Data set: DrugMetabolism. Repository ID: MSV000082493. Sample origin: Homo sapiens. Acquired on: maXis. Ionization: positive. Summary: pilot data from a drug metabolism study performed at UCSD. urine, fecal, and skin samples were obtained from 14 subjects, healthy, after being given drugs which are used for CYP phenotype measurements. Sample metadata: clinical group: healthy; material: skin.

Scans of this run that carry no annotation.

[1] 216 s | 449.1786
449.178:100 447.288:3 447.233:5 446.247:1 429.247:3 429.201:2 349.199:1 333.106:2 333.087:2 241.142:3 227.122:4 193.121:2 149.094:1 133.062:9

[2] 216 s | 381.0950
381.094:100 379.204:6 365.226:2 317.217:2 275.092:2 259.173:2 243.151:2 234.083:4 233.077:34 209.157:2 209.120:2 187.128:2 185.113:2 149.055:3

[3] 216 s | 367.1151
367.120:42 365.197:11 365.135:100 314.243:4 180.986:5

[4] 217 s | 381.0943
381.094:100 379.210:14 379.176:10 379.142:7 265.084:4 233.077:38 219.152:4 217.035:3 191.068:4 159.043:3 149.033:4 127.969:4 106.024:4 99.037:4

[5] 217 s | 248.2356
248.237:100 237.123:5 231.141:5 221.106:7 203.140:5 187.110:5 173.079:6 157.176:7 156.169:12 140.046:5 113.059:5 112.073:5 97.098:4 91.048:8

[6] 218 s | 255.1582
255.160:51 246.150:6 238.134:7 210.160:9 196.144:29 195.135:100 193.155:13 151.141:12 149.130:9 139.072:9 137.094:12 123.109:8 109.094:21 105.027:7

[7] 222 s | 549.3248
549.325:100 547.370:6 547.284:5 547.214:4 529.305:5 511.290:3 401.219:5 387.198:4 373.216:4 338.112:5 337.105:28 251.128:4 233.075:4 227.129:4

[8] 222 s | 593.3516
593.350:100 591.315:7 591.239:2 590.342:2 437.251:2 436.234:1 354.101:2 353.103:2 337.105:2 277.152:2 261.115:2 241.832:2 209.111:2 187.142:2

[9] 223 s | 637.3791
637.376:100 635.370:4 635.309:4 622.306:5 458.251:4 393.191:5 371.190:3 365.138:3 353.174:3 353.129:3 337.106:7 324.192:4 321.207:5 201.049:4

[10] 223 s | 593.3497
593.349:100 591.381:3 591.312:8 517.209:2 381.135:2 354.102:6 353.099:28 337.106:3 262.111:3 261.109:13 215.139:2 183.100:2 149.132:2 131.071:2

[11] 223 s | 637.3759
637.376:100 635.370:6 634.361:4 634.293:2 447.207:2 369.192:2 353.101:4 321.202:2 318.693:2 318.161:2 309.173:3 307.187:2 237.158:2 149.057:2

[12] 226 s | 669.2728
669.273:100 667.327:7 667.253:4 666.453:3 666.317:3 610.256:8 609.255:19 549.226:10 489.212:2 353.223:3 353.099:5 337.102:5 209.125:2 169.100:3

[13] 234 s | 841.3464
841.344:100 839.475:2 839.423:2 837.456:3 783.339:3 782.331:8 781.324:19 722.306:3 721.299:3 662.292:2 661.300:3 601.256:3 339.200:3 279.168:3

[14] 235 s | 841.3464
841.346:100 839.375:1 782.334:4 781.324:15 723.315:1 722.305:1 721.304:3 661.271:1 601.266:2 541.242:1 523.314:1 340.196:2 279.173:1 157.105:1

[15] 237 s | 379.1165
379.114:100 377.209:6 349.250:4 338.005:5 317.217:4 316.230:5 302.114:3 262.259:4 247.130:8 226.212:4 213.101:4 189.097:4 155.102:3 140.078:4

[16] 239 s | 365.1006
365.099:100 363.222:2 363.184:2 347.229:2 307.213:1 285.096:1 243.105:2 240.120:1 194.100:2 181.043:2 180.988:3 180.114:1 149.058:3 105.032:2

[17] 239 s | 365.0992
365.099:100 363.218:6 363.176:3 311.129:3 293.128:2 265.079:2 255.060:5 237.049:3 223.133:3 211.091:3 199.002:4 180.988:17 162.976:6 153.095:3

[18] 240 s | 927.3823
927.384:100 925.368:2 869.360:3 868.362:6 867.365:16 809.337:2 808.347:4 807.342:6 510.229:2 509.215:3 507.233:1 438.193:1 365.204:2 155.084:1

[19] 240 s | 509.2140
509.215:100 507.331:9 507.284:10 506.831:4 506.288:6 506.235:5 505.832:4 319.169:4 171.079:5 151.028:4 135.078:5 133.086:6 119.087:5 115.086:4

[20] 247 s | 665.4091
665.410:100 663.353:8 662.361:5 646.409:4 516.205:4 493.082:4 467.257:5 441.297:4 381.125:5 357.115:4 353.202:5 351.213:4 337.109:6 149.088:4

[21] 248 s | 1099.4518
1099.456:100 1095.504:1 1040.437:5 1039.441:10 980.408:2 979.417:3 920.389:2 919.399:2 860.374:2 859.364:3 853.029:1 799.362:2 227.201:1 179.087:1

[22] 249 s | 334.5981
285.063:9 273.078:4 267.054:8 215.022:7 197.010:7 179.000:7 160.988:4 151.063:5 150.060:33 149.057:100 105.029:31

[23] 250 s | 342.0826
340.113:14 285.028:10 284.030:8 283.026:75 281.030:11 266.018:4 265.014:18 238.999:26 182.969:5 163.073:9 150.059:8 149.057:100 106.032:6 105.029:73

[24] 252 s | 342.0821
342.086:20 340.342:10 340.113:9 285.025:11 284.027:13 283.026:90 281.035:7 267.011:9 265.018:16 239.002:14 163.072:36 149.056:100 106.034:7 105.029:94

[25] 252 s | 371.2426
371.244:100 369.430:14 369.321:10 369.265:10 339.219:10 309.227:10 268.263:11 236.190:12 189.111:25 159.075:13 149.057:48 149.035:12 130.053:11 127.110:14

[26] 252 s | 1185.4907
1185.495:100 1183.541:1 1128.462:1 1126.473:3 1125.484:5 1067.454:1 1066.443:2 1065.449:3 1006.438:1 1005.442:1 946.398:1 945.415:2 690.441:1 193.103:1

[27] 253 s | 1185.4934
1185.492:100 1181.535:1 1127.393:1 1126.475:4 1125.481:7 1066.458:2 1065.448:4 1006.434:1 1005.429:4 947.423:1 945.421:2 885.385:2 207.114:1 181.098:1

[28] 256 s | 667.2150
353.100:10 339.250:7 338.108:21 337.104:100

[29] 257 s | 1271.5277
1271.527:100 1267.612:1 1214.541:2 1212.504:4 1211.512:8 1153.494:2 1152.476:2 1151.490:5 1092.476:1 1091.468:2 1023.063:1 971.416:1 709.358:1 649.352:2

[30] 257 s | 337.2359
337.234:100 335.218:12

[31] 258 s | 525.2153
525.208:100 523.364:3 523.308:3 523.283:3 523.201:3 523.156:2 522.249:3 409.122:6 404.189:2 403.178:3 306.102:2 305.101:11 262.130:2 261.109:3

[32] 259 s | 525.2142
525.209:100 523.378:2 522.662:2 509.563:2 409.127:6 403.172:4 394.152:2 306.097:2 305.099:12 261.108:8 227.205:2 173.079:2 149.057:3 133.082:3

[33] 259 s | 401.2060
401.205:100 399.302:3 399.261:4 391.831:2 383.295:3 352.266:2 345.142:2 285.085:2 282.282:4 271.067:3 223.081:2 207.106:2 163.075:2 131.080:2

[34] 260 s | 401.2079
401.206:100 399.301:9 399.240:6 387.250:6 387.171:4 386.297:5 383.211:5 357.997:4 345.149:8 216.062:5 163.070:6 149.057:9 144.111:5 101.016:4

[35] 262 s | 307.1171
305.167:19 291.194:100 278.130:8 263.205:9 231.088:7 226.101:9 194.124:8 193.120:29 179.100:9 165.089:29 155.074:11 150.059:12 149.057:15 83.085:9

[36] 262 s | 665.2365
663.427:54 662.388:9 453.259:4 395.232:6 353.128:5 352.126:21 351.121:100 338.107:20 337.103:98 335.220:6 177.108:5 144.073:5

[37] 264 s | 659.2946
347.188:7 346.181:20 345.180:100 338.110:5 337.105:15

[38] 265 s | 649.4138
649.413:61 647.346:4 338.108:15 337.104:100

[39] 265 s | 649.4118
649.412:65 338.106:17 337.104:100

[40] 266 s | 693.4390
693.439:100 691.477:2 691.398:2 691.364:2 690.768:1 690.372:2 408.276:1 380.255:1 379.243:2 349.203:1 348.164:2 337.104:3 308.146:1 155.096:1

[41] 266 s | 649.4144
649.412:100 338.109:17 337.104:95

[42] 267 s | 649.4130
649.414:100 338.108:8 337.105:67

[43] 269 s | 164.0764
164.077:23 106.031:9 105.029:100

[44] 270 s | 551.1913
341.100:6 193.085:28 150.060:12 149.056:100

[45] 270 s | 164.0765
164.077:53 106.033:11 105.028:100

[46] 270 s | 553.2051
553.206:100 551.662:4 551.566:5 551.321:6 550.828:2 550.334:2 334.098:3 333.095:5 227.200:3 194.090:2 193.083:8 177.112:2 149.057:25 87.039:2

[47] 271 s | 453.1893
453.189:100 451.283:2 451.227:1 451.173:1 450.753:1 437.335:2 435.317:1 347.187:1 263.206:1 227.206:2 217.106:2 180.103:1 163.108:1 145.118:3

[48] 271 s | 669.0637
669.060:100 667.402:18 667.068:14 666.719:6 661.386:3 291.229:4 232.127:4 221.135:3 210.113:4 188.100:4 177.112:7 146.095:4 133.082:10 89.053:8

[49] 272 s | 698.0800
698.075:100 696.427:23 696.067:5 695.443:6 694.444:17 580.671:5 407.201:4 353.170:4 335.171:5 210.114:4 177.110:6 166.087:6 144.074:5 89.054:7

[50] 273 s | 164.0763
164.076:39 106.032:14 105.029:100

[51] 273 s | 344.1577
164.076:11 163.073:100 105.029:14

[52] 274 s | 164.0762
164.076:40 106.032:9 105.029:100

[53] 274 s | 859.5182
859.513:100 857.537:17 857.035:16 856.505:4 827.008:2 826.508:2 291.232:3 247.203:2 221.137:2 177.110:3 166.086:1 133.082:6 131.067:1 89.054:3

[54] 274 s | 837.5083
837.501:100 835.522:18 835.019:15 834.492:4 805.502:2 804.995:2 291.230:3 247.205:2 243.154:2 221.137:3 177.110:5 166.087:2 133.084:5 89.054:3

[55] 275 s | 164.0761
164.076:37 106.032:12 105.029:100

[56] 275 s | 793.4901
791.494:86 790.991:100 790.464:34 309.191:15 291.231:35 265.165:19 247.205:17 243.151:25 221.137:36 199.123:21 177.110:51 133.082:84 89.055:45 87.038:21

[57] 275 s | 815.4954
815.486:100 813.509:16 813.005:17 812.477:5 782.480:2 291.230:5 265.164:2 247.204:3 243.150:2 221.137:4 177.111:7 155.097:2 133.081:8 89.054:3

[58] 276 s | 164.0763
164.076:39 106.032:10 105.029:100

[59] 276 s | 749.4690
747.466:78 746.967:81 746.439:47 291.231:40 265.164:25 247.205:24 243.151:35 221.138:48 199.123:26 177.110:83 165.088:18 155.097:26 133.082:100 89.054:56

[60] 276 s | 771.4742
769.481:91 768.978:100 768.450:40 291.231:42 265.165:24 247.206:20 243.150:28 221.138:48 199.124:28 177.110:66 155.096:16 133.082:69 131.067:18 89.054:36
